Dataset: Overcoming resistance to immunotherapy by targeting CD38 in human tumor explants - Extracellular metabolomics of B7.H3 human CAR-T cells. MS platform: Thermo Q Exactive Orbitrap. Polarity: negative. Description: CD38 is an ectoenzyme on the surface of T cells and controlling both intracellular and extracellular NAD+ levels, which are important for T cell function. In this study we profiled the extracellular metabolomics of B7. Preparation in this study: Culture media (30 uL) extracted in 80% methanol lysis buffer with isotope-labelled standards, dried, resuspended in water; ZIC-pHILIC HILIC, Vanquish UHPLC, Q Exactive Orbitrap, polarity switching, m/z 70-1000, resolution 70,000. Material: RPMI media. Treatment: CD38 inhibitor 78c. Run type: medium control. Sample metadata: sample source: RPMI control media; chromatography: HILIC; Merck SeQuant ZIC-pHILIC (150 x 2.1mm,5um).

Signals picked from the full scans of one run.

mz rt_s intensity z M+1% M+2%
114.019 96 2.6e5 - - -
146.036 96 2.5e5 - - -
92.025 96 2.5e5 - - -
655.422 98 8.1e5 1 36 -
128.035 98 7.8e5 - - -
697.293 98 6.2e5 1 36 -
820.572 98 4.0e5 - - -
134.894 98 4.0e5 - - -
489.276 99 5.6e5 1 41 -
311.295 99 3.8e5 - - -
569.243 99 3.7e5 - - -
870.589 99 3.5e5 - - -
868.573 99 3.3e5 1 51 -
894.588 99 2.6e5 - - -
274.123 100 2.1e6 2 34 -
280.134 100 2.0e6 - - -
465.288 100 1.7e6 1 31 -
266.118 100 1.6e6 2 28 -
154.947 100 1.2e6 - - -
232.924 100 1.1e6 - - -
547.260 100 9.6e5 1 22 -
467.304 100 7.7e5 1 29 -
671.143 100 6.2e5 1 29 -
421.226 100 5.9e5 - - -
328.182 100 5.3e5 - - -
258.121 100 5.2e5 - - -
313.077 100 5.1e5 - - -
255.221 100 5.0e5 - - -
473.281 100 4.8e5 1 30 -
194.939 100 4.4e5 - - -
463.224 100 4.3e5 1 24 -
173.957 100 3.5e5 - - -
485.280 100 3.2e5 - - -
465.240 100 3.1e5 - - -
846.589 100 2.9e5 1 60 -
391.251 100 2.7e5 - - -
76.970 101 1.5e6 - - -
329.248 101 9.6e5 1 21 -
225.132 101 8.5e5 2 25 -
258.103 101 4.9e5 - - -
